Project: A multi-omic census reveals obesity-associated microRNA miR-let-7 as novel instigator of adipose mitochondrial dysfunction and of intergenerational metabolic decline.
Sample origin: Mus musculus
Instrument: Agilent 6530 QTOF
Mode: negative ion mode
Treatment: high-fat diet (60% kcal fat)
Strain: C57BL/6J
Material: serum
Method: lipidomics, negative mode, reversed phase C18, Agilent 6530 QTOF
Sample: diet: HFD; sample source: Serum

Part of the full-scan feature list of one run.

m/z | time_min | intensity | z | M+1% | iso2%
926.610 | 5.76 | 3.4e4 | 1 | 53 | 19
596.525 | 5.77 | 1.2e5 | 1 | 40 | 9
536.504 | 5.77 | 1.3e4 | 1 | 39 | 9
626.536 | 5.77 | 6.3e3 | 1 | 39 | -
830.577 | 5.79 | 7.8e3 | 1 | 57 | -
844.608 | 5.80 | 8.8e5 | 1 | 53 | 15
748.527 | 5.80 | 5.4e4 | 1 | 45 | -
770.569 | 5.80 | 1.4e4 | 1 | 52 | -
1630.198 | 5.80 | 1.1e4 | 1 | 102 | 56
874.616 | 5.80 | 7.5e3 | 1 | 63 | -
904.628 | 5.80 | 3.9e3 | 1 | 63 | 31
724.525 | 5.82 | 1.8e4 | 1 | 42 | -
892.607 | 5.84 | 1.4e5 | 1 | 54 | 18
898.597 | 5.84 | 9.4e3 | - | - | -
1654.198 | 5.84 | 7.9e3 | 1 | 117 | 58
832.601 | 5.84 | 3.8e3 | 1 | 49 | -
234.976 | 5.85 | 4.1e3 | - | - | -
922.583 | 5.86 | 7.3e3 | 1 | 59 | -
868.608 | 5.87 | 7.8e5 | 1 | 53 | 16
772.529 | 5.87 | 3.6e4 | 1 | 50 | 19
794.570 | 5.87 | 1.4e4 | 1 | 53 | -
854.586 | 5.87 | 6.8e3 | 1 | 51 | 24
899.613 | 5.87 | 5.6e3 | - | - | -
1678.198 | 5.88 | 7.5e3 | 1 | 115 | 59
872.617 | 5.88 | 5.8e3 | 1 | 22 | -
974.609 | 5.89 | 4.4e3 | - | - | -
830.544 | 5.90 | 4.2e3 | - | - | -
818.609 | 5.90 | 4.1e3 | - | - | -
950.609 | 5.91 | 3.0e4 | 1 | 55 | -
591.426 | 5.92 | 6.8e3 | 1 | 47 | 16
804.610 | 5.92 | 4.3e3 | 1 | 52 | -
750.538 | 5.93 | 1.0e4 | 1 | 44 | -
817.640 | 5.93 | 4.8e3 | - | - | -
59.077 | 5.94 | 3.4e3 | - | - | -
1032.612 | 5.96 | 5.1e3 | 1 | 57 | -
742.538 | 5.99 | 1.1e5 | 1 | 44 | 12
824.541 | 5.99 | 2.0e4 | 1 | 48 | 14
772.622 | 6.00 | 4.3e3 | - | - | -
895.624 | 6.01 | 8.3e3 | 1 | 40 | 14
820.605 | 6.02 | 1.5e4 | 1 | 57 | 18
598.540 | 6.03 | 2.6e4 | 1 | 40 | 9
449.360 | 6.03 | 3.7e3 | - | - | -
790.538 | 6.03 | 3.8e4 | 1 | 53 | 19
367.358 | 6.03 | 1.7e4 | 1 | 29 | 6
766.539 | 6.06 | 2.1e5 | 1 | 47 | 12
848.544 | 6.06 | 3.2e4 | 1 | 53 | 15
930.551 | 6.06 | 4.9e3 | 1 | 49 | 20
642.567 | 6.08 | 8.3e3 | 1 | 44 | -
870.622 | 6.08 | 1.3e5 | 1 | 52 | 15
582.545 | 6.09 | 4.9e3 | 1 | 37 | 25
952.624 | 6.10 | 1.9e4 | 1 | 53 | 18
1034.627 | 6.10 | 5.8e3 | 1 | 62 | 21
700.528 | 6.10 | 5.3e3 | 1 | 46 | -
473.399 | 6.12 | 3.9e4 | 1 | 37 | 7
561.452 | 6.12 | 3.7e3 | 1 | 40 | -
858.622 | 6.15 | 7.0e3 | 1 | 51 | 23
156.997 | 6.15 | 5.4e3 | - | - | -
843.659 | 6.17 | 1.1e4 | - | - | -
846.623 | 6.21 | 1.3e5 | 1 | 48 | 15
928.625 | 6.21 | 2.1e4 | 1 | 50 | 19
1011.633 | 6.21 | 3.5e3 | 1 | 40 | -
895.626 | 6.22 | 7.5e3 | - | - | -
882.623 | 6.23 | 5.3e3 | 1 | 63 | 27
915.601 | 6.23 | 5.2e3 | 1 | 74 | 26
1010.628 | 6.24 | 6.5e3 | - | - | -
869.663 | 6.25 | 1.9e4 | - | - | -
487.378 | 6.29 | 5.6e3 | - | - | -
754.619 | 6.30 | 4.4e4 | 1 | 47 | 13
814.640 | 6.30 | 3.5e4 | 1 | 52 | -
854.626 | 6.31 | 6.3e3 | 1 | 55 | -
831.656 | 6.31 | 4.9e3 | - | - | -
790.595 | 6.32 | 5.2e3 | 1 | 54 | 54
897.643 | 6.36 | 7.3e3 | - | - | -
561.451 | 6.36 | 4.7e3 | 1 | 43 | 22
381.373 | 6.37 | 7.2e3 | 1 | 29 | -
857.670 | 6.37 | 6.4e3 | - | - | -
726.544 | 6.37 | 1.2e4 | 1 | 45 | -
856.550 | 6.38 | 1.2e4 | 1 | 57 | -
774.544 | 6.39 | 6.9e4 | 1 | 50 | -
744.554 | 6.39 | 8.7e3 | 1 | 45 | 15
938.555 | 6.39 | 3.5e3 | 1 | 48 | -
780.635 | 6.41 | 2.4e4 | 1 | 58 | 15
840.656 | 6.42 | 1.9e4 | 1 | 56 | -
922.658 | 6.42 | 5.3e3 | 1 | 67 | 21
750.544 | 6.42 | 6.1e4 | 1 | 49 | -
832.548 | 6.42 | 1.1e4 | 1 | 51 | -
728.558 | 6.43 | 1.2e4 | 1 | 47 | 15
873.642 | 6.43 | 1.1e4 | 1 | 35 | 12
816.647 | 6.45 | 1.4e4 | 1 | 52 | -
776.559 | 6.47 | 5.4e4 | 1 | 48 | -
858.565 | 6.47 | 1.0e4 | 1 | 51 | -
872.639 | 6.48 | 2.2e4 | - | - | -
624.556 | 6.48 | 1.7e4 | 1 | 42 | 18
834.562 | 6.48 | 8.8e3 | 1 | 60 | 18
752.558 | 6.49 | 4.9e4 | 1 | 47 | -
754.575 | 6.50 | 6.1e3 | - | - | -
600.512 | 6.50 | 3.5e3 | - | - | -
954.642 | 6.51 | 4.0e3 | - | - | -
621.473 | 6.54 | 6.8e3 | 1 | 39 | -
842.669 | 6.55 | 1.9e4 | 1 | 57 | -
896.640 | 6.56 | 1.5e4 | 1 | 59 | 24
920.641 | 6.57 | 5.1e3 | 1 | 60 | -
605.478 | 6.61 | 2.4e4 | 1 | 43 | 10
845.674 | 6.61 | 6.8e4 | 1 | 52 | 17
927.678 | 6.61 | 1.4e4 | 1 | 52 | 22
844.618 | 6.61 | 3.8e3 | - | - | -
806.650 | 6.62 | 1.8e4 | 1 | 50 | 17
778.574 | 6.62 | 1.3e4 | 1 | 46 | -
1009.681 | 6.62 | 5.2e3 | 1 | 56 | 26
868.644 | 6.62 | 3.7e3 | 1 | 60 | 63
948.675 | 6.63 | 3.6e3 | 1 | 61 | -
866.672 | 6.64 | 1.2e4 | 1 | 61 | -
914.656 | 6.66 | 3.5e3 | 1 | 64 | -
800.661 | 6.67 | 3.2e4 | 1 | 49 | 15
768.635 | 6.67 | 1.6e4 | 1 | 51 | 16
828.658 | 6.67 | 1.3e4 | 1 | 54 | -
953.693 | 6.68 | 1.3e4 | 1 | 62 | 22
871.690 | 6.69 | 7.3e4 | 1 | 56 | 17
1035.696 | 6.69 | 5.6e3 | 1 | 61 | 27
882.641 | 6.69 | 4.4e3 | 1 | 64 | -
942.683 | 6.69 | 3.5e3 | 1 | 71 | -
848.645 | 6.70 | 7.8e3 | 1 | 55 | 32
1117.699 | 6.71 | 3.5e3 | - | - | -
626.570 | 6.72 | 5.9e3 | 1 | 47 | -
650.571 | 6.73 | 6.3e3 | 1 | 45 | -
798.648 | 6.73 | 5.7e3 | 1 | 50 | -
854.671 | 6.73 | 5.3e3 | 1 | 59 | 22
794.649 | 6.74 | 7.1e3 | 1 | 56 | 18
826.676 | 6.75 | 2.0e4 | 1 | 52 | -
728.560 | 6.76 | 4.3e3 | 1 | 45 | -
670.597 | 6.78 | 8.3e3 | 1 | 47 | -
724.570 | 6.78 | 4.9e3 | 1 | 43 | 18
610.576 | 6.79 | 5.1e3 | 1 | 46 | 12
830.668 | 6.81 | 7.9e3 | 1 | 57 | -
730.575 | 6.84 | 8.7e3 | 1 | 50 | -
395.389 | 6.85 | 7.1e3 | 1 | 29 | -
676.585 | 6.85 | 3.7e3 | 1 | 52 | -
638.573 | 6.85 | 3.3e3 | 1 | 45 | -
874.661 | 6.85 | 5.0e3 | - | - | -
579.393 | 6.96 | 4.9e3 | 1 | 47 | 26
859.688 | 6.97 | 1.1e4 | 1 | 57 | 21
874.685 | 6.97 | 4.7e3 | - | - | -
782.651 | 6.98 | 1.4e5 | 1 | 49 | 14
902.693 | 6.98 | 7.6e3 | 1 | 56 | 37
864.653 | 6.98 | 6.7e3 | 1 | 57 | 23
828.656 | 6.98 | 6.7e3 | 1 | 51 | -
842.672 | 6.99 | 1.1e5 | 1 | 55 | -
818.627 | 6.99 | 3.9e4 | 1 | 52 | 48
896.644 | 6.99 | 3.8e4 | 1 | 56 | -
924.674 | 6.99 | 3.3e4 | 1 | 55 | 18
1173.758 | 6.99 | 3.5e3 | 1 | 86 | -
873.688 | 7.00 | 9.6e3 | - | - | -
942.641 | 7.00 | 8.1e3 | 1 | 61 | 35
814.677 | 7.01 | 7.1e3 | 1 | 57 | 22
845.653 | 7.03 | 2.3e4 | 1 | 64 | 25
899.700 | 7.05 | 5.0e3 | - | - | -
890.669 | 7.05 | 3.7e3 | 1 | 48 | -
808.666 | 7.06 | 6.3e4 | 1 | 50 | 16
868.687 | 7.06 | 4.6e4 | 1 | 57 | 18
844.666 | 7.06 | 2.4e4 | - | - | -
922.660 | 7.06 | 1.7e4 | 1 | 58 | -
950.691 | 7.06 | 1.4e4 | 1 | 55 | 20
854.670 | 7.06 | 3.6e3 | 1 | 53 | -
802.575 | 7.07 | 9.1e3 | 1 | 59 | -
968.649 | 7.08 | 4.7e3 | 1 | 73 | -
778.575 | 7.11 | 1.2e4 | 1 | 52 | -
756.590 | 7.13 | 5.7e3 | 1 | 61 | 19
680.614 | 7.13 | 5.5e3 | 1 | 55 | -
804.590 | 7.14 | 1.2e4 | 1 | 52 | -
780.590 | 7.18 | 2.5e4 | 1 | 50 | -
682.604 | 7.18 | 3.6e3 | 1 | 48 | -
652.587 | 7.19 | 4.2e4 | 1 | 44 | 18
655.570 | 7.19 | 6.8e3 | - | - | -
862.593 | 7.19 | 6.3e3 | 1 | 58 | 20
628.543 | 7.19 | 1.3e4 | 1 | 43 | 42
1175.776 | 7.19 | 9.8e3 | 1 | 79 | 35
592.566 | 7.19 | 5.4e3 | 1 | 46 | -
706.560 | 7.20 | 5.4e3 | 1 | 53 | -
678.603 | 7.30 | 2.9e4 | 1 | 42 | -
618.582 | 7.30 | 3.9e3 | 1 | 45 | -
873.705 | 7.31 | 1.8e4 | 1 | 54 | 17
654.567 | 7.31 | 8.0e3 | - | - | -
732.577 | 7.31 | 4.5e3 | - | - | -
955.709 | 7.31 | 4.2e3 | - | - | -
656.564 | 7.31 | 3.8e3 | - | - | -
911.666 | 7.31 | 3.8e3 | - | - | -
859.672 | 7.31 | 3.7e3 | - | - | -
856.688 | 7.32 | 1.6e4 | 1 | 58 | 21
832.643 | 7.33 | 7.3e3 | 1 | 49 | 46
796.666 | 7.34 | 2.1e4 | 1 | 55 | 17
828.692 | 7.34 | 1.1e4 | 1 | 54 | 20
910.662 | 7.34 | 6.0e3 | - | - | -
938.690 | 7.34 | 4.9e3 | 1 | 63 | -
239.096 | 7.36 | 5.4e3 | - | - | -
654.578 | 7.43 | 8.5e3 | 1 | 49 | -
681.586 | 7.43 | 4.7e3 | - | - | -
694.633 | 7.46 | 3.5e3 | 1 | 54 | -
638.608 | 7.48 | 2.2e4 | 1 | 47 | 12
698.630 | 7.48 | 3.7e4 | 1 | 49 | -
752.601 | 7.48 | 1.5e4 | 1 | 53 | -
674.585 | 7.49 | 1.4e4 | 1 | 46 | 39
668.614 | 7.49 | 4.6e3 | - | - | -
704.618 | 7.51 | 2.1e4 | 1 | 45 | 14
682.580 | 7.51 | 3.8e3 | 1 | 40 | -
707.598 | 7.51 | 3.5e3 | - | - | -
758.608 | 7.52 | 6.6e3 | 1 | 49 | 17
680.588 | 7.52 | 6.3e3 | - | - | -
644.590 | 7.53 | 3.4e3 | 1 | 46 | -
701.605 | 7.53 | 8.7e3 | - | - | -
666.607 | 7.55 | 1.5e4 | 1 | 45 | -
642.559 | 7.55 | 4.8e3 | 1 | 47 | -
727.624 | 7.56 | 6.3e3 | 1 | 67 | -
702.603 | 7.56 | 6.2e3 | 1 | 43 | -
754.653 | 7.56 | 3.5e3 | 1 | 53 | -
724.645 | 7.57 | 2.9e4 | 1 | 48 | 15
700.605 | 7.57 | 1.2e4 | - | - | -
664.624 | 7.58 | 1.8e4 | 1 | 46 | -
778.617 | 7.58 | 1.3e4 | 1 | 53 | 14
692.618 | 7.63 | 9.4e3 | 1 | 52 | -
846.658 | 7.64 | 1.1e4 | 1 | 54 | 51
870.703 | 7.65 | 2.5e4 | 1 | 52 | 20
924.675 | 7.65 | 9.9e3 | 1 | 56 | 20
952.706 | 7.65 | 7.5e3 | 1 | 58 | 23
810.682 | 7.66 | 3.2e4 | 1 | 53 | 17
873.685 | 7.67 | 7.0e3 | 1 | 47 | 19
970.666 | 7.67 | 3.5e3 | 1 | 66 | 40
900.713 | 7.67 | 3.3e3 | 1 | 60 | 29
984.741 | 7.68 | 3.3e3 | 1 | 59 | -
709.650 | 7.76 | 3.3e3 | - | - | -
715.623 | 7.80 | 4.1e3 | - | - | -
652.623 | 7.81 | 1.7e4 | 1 | 42 | 13
766.617 | 7.81 | 6.7e3 | 1 | 52 | -
712.644 | 7.82 | 2.4e4 | 1 | 48 | 15
688.601 | 7.82 | 7.9e3 | 1 | 44 | 45
265.148 | 7.82 | 3.6e3 | - | - | -
529.462 | 7.83 | 3.0e5 | 1 | 37 | 8
680.619 | 7.87 | 2.9e5 | 1 | 47 | 14
656.574 | 7.87 | 6.0e4 | 1 | 46 | 43
620.598 | 7.87 | 3.7e4 | 1 | 43 | 10
666.604 | 7.87 | 1.0e4 | 1 | 48 | -
734.591 | 7.88 | 1.5e4 | 1 | 53 | -
711.629 | 7.88 | 5.4e3 | - | - | -
683.599 | 7.89 | 3.1e4 | - | - | -
706.635 | 7.94 | 1.5e5 | 1 | 49 | 13
684.594 | 7.94 | 2.1e4 | 1 | 38 | 11
646.613 | 7.94 | 2.0e4 | 1 | 50 | 14
736.643 | 7.94 | 6.9e3 | 1 | 53 | -
682.600 | 7.95 | 4.4e4 | - | - | -
709.616 | 7.95 | 1.9e4 | 1 | 65 | -
760.607 | 7.95 | 1.3e4 | 1 | 53 | -
527.446 | 8.05 | 4.2e4 | 1 | 38 | -
736.618 | 8.08 | 3.8e3 | 1 | 46 | -
682.630 | 8.09 | 2.4e4 | 1 | 46 | -
685.608 | 8.09 | 4.5e3 | 1 | 52 | -
658.588 | 8.10 | 5.8e3 | 1 | 50 | -
726.661 | 8.14 | 3.0e4 | 1 | 49 | 16
702.616 | 8.14 | 1.2e4 | 1 | 49 | 41
780.633 | 8.14 | 1.1e4 | 1 | 55 | 16
666.639 | 8.15 | 1.9e4 | 1 | 51 | 14
729.639 | 8.15 | 6.7e3 | 1 | 55 | 18
708.649 | 8.16 | 1.2e4 | 1 | 50 | 20
752.676 | 8.16 | 4.2e3 | 1 | 56 | 28
697.619 | 8.19 | 7.3e3 | - | - | -
748.607 | 8.19 | 5.3e3 | 1 | 49 | -
694.635 | 8.20 | 4.5e4 | 1 | 50 | -
634.613 | 8.20 | 6.1e3 | 1 | 55 | 16
1012.773 | 8.20 | 4.0e3 | 1 | 71 | -
670.590 | 8.21 | 1.4e4 | 1 | 44 | 40
988.773 | 8.21 | 4.3e3 | 1 | 66 | -
698.617 | 8.21 | 3.4e3 | 1 | 36 | -
696.649 | 8.40 | 1.0e4 | 1 | 49 | 15
740.674 | 8.45 | 3.9e3 | 1 | 55 | 24
762.622 | 8.50 | 9.8e3 | 1 | 51 | -
708.650 | 8.51 | 8.2e4 | 1 | 49 | 15
684.606 | 8.51 | 2.3e4 | 1 | 50 | 44
711.633 | 8.51 | 1.2e4 | 1 | 51 | 16
648.629 | 8.51 | 1.1e4 | 1 | 50 | 15
738.663 | 8.52 | 4.8e3 | - | - | -
724.679 | 8.68 | 3.5e3 | - | - | -
711.667 | 8.71 | 5.5e3 | 1 | 42 | -
686.622 | 8.71 | 3.4e3 | 1 | 54 | 39
754.692 | 8.73 | 3.6e3 | 1 | 56 | -
738.696 | 8.96 | 5.2e3 | 1 | 61 | 22
218.007 | 9.21 | 4.7e3 | - | - | -
283.030 | 9.93 | 3.4e3 | - | - | -
538.999 | 9.94 | 3.8e3 | - | - | -
283.032 | 10.07 | 3.4e3 | - | - | -
300.010 | 10.68 | 3.5e3 | - | - | -
456.997 | 10.68 | 3.5e3 | - | - | -
283.033 | 10.77 | 3.4e3 | - | - | -
309.175 | 11.13 | 3.4e3 | - | - | -
283.033 | 11.15 | 3.3e3 | - | - | -
305.216 | 11.17 | 6.3e3 | - | - | -
265.149 | 11.20 | 5.1e3 | 1 | 20 | -
279.233 | 11.20 | 3.5e3 | - | - | -
321.001 | 11.25 | 3.6e3 | - | - | -
224.025 | 11.31 | 6.7e3 | - | - | -
283.033 | 11.77 | 3.3e3 | - | - | -
321.002 | 11.88 | 3.4e3 | - | - | -
283.033 | 12.27 | 3.4e3 | - | - | -
305.216 | 12.33 | 4.0e3 | - | - | -
305.216 | 12.40 | 3.9e3 | - | - | -
288.014 | 12.72 | 3.8e3 | - | - | -
447.021 | 12.86 | 3.4e3 | - | - | -
288.013 | 12.88 | 4.0e3 | - | - | -
283.034 | 13.04 | 3.3e3 | - | - | -
288.013 | 13.45 | 4.9e3 | - | - | -
446.982 | 13.48 | 3.3e3 | - | - | -
288.013 | 13.72 | 5.6e3 | - | - | -
141.113 | 13.76 | 3.8e4 | - | - | -
447.014 | 13.90 | 3.4e3 | 1 | 27 | -
288.012 | 14.22 | 5.7e3 | - | - | -
447.020 | 14.30 | 3.3e3 | - | - | -
447.014 | 14.31 | 3.4e3 | - | - | -
288.012 | 14.32 | 5.5e3 | - | - | -
287.994 | 14.42 | 5.9e3 | - | - | -
283.034 | 14.43 | 3.3e3 | - | - | -
